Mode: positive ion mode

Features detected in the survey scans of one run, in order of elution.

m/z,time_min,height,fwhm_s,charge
188.915,5.51,1.1e4,1,-
319.190,5.51,5.7e3,2,-
77.037,5.51,5.6e3,1,-
255.945,5.52,1.4e4,3,-
539.208,5.52,1.2e4,3,1
126.990,5.52,6.4e3,14,-
126.101,5.52,5.6e3,99,-
258.278,5.52,5.3e3,3,-
239.966,5.53,9.5e3,12,-
459.377,5.54,8.3e3,3,1
369.350,5.54,7.7e3,55,1
272.200,5.55,1.8e4,3,-
256.168,5.55,5.2e3,4,-
399.771,5.56,6.3e3,13,-
761.585,5.56,6.0e3,24,-
288.197,5.57,1.9e4,3,1
288.200,5.58,1.8e4,3,1
455.383,5.58,9.7e3,2,-
126.994,5.58,5.6e3,3,-
426.261,5.61,8.2e3,2,1
382.315,5.61,1.6e4,3,-
175.132,5.61,7.7e3,3,1
149.059,5.62,2.1e4,3,1
321.131,5.62,1.6e4,3,1
355.286,5.62,1.3e4,3,1
353.076,5.62,9.7e3,3,-
337.435,5.62,7.9e3,2,-
399.074,5.62,5.4e3,3,1
253.633,5.62,2.3e4,2,2
490.290,5.62,1.0e4,3,1
104.106,5.63,2.5e4,6,-
253.629,5.63,2.3e4,2,2
786.598,5.63,6.4e3,37,-
282.281,5.64,8.6e3,2,-
350.252,5.66,5.2e3,8,-
500.275,5.66,9.4e3,3,1
518.326,5.67,4.1e4,2,1
228.267,5.67,2.3e4,3,1
278.638,5.67,1.1e4,3,-
215.089,5.68,5.6e3,2,-
542.323,5.68,2.3e4,3,1
495.328,5.68,8.5e3,2,1
266.641,5.69,1.1e4,3,-
290.637,5.69,6.7e3,4,2
266.280,5.70,7.0e3,3,-
282.583,5.71,3.9e4,2,1
264.268,5.71,3.1e4,3,-
384.240,5.71,1.2e4,3,-
306.297,5.71,8.1e3,3,1
265.260,5.71,6.7e3,2,-
401.229,5.71,5.1e3,3,-
255.945,5.72,1.1e4,1,-
149.059,5.74,8.9e3,3,-
416.337,5.74,2.6e4,3,1
255.942,5.75,1.2e4,3,-
215.092,5.76,5.8e3,10,-
445.339,5.76,5.4e3,4,-
374.325,5.76,5.7e3,3,1
410.266,5.77,8.9e3,3,-
447.181,5.77,8.4e3,3,1
474.259,5.77,6.8e3,3,1
490.224,5.77,6.2e3,3,1
434.265,5.77,5.2e3,3,-
372.310,5.80,3.3e4,3,1
578.276,5.80,2.3e4,4,1
308.615,5.80,1.2e4,4,2
275.644,5.80,8.2e3,5,2
595.266,5.80,7.6e3,5,1
494.549,5.80,2.8e4,3,1
300.629,5.80,6.2e3,5,1
304.299,5.81,1.6e4,3,1
258.278,5.81,1.1e4,3,1
300.625,5.81,5.5e3,3,-
432.418,5.81,6.3e3,3,1
255.193,5.83,2.4e4,3,-
482.324,5.83,9.5e3,3,-
502.292,5.83,1.5e4,8,-
256.302,5.83,5.9e3,2,-
256.299,5.84,6.9e3,4,-
232.927,5.84,6.6e3,3,-
126.989,5.84,5.5e3,5,-
277.236,5.84,8.1e3,2,-
322.294,5.84,6.2e3,3,1
284.295,5.85,3.9e4,3,-
343.244,5.85,2.1e4,3,1
511.158,5.85,1.5e4,3,-
321.262,5.85,1.3e4,3,-
325.196,5.85,9.2e3,3,1
527.129,5.86,9.6e3,3,1
324.286,5.86,6.6e3,3,-
415.351,5.87,1.2e4,3,1
255.942,5.87,1.1e4,9,-
478.292,5.88,1.8e4,3,1
237.002,5.88,5.6e3,2,-
337.273,5.88,8.9e3,4,1
296.291,5.90,7.1e3,3,1
361.272,5.90,5.4e3,10,-
542.320,5.91,1.9e4,3,1
604.291,5.91,9.1e3,3,1
568.338,5.91,9.0e3,3,-
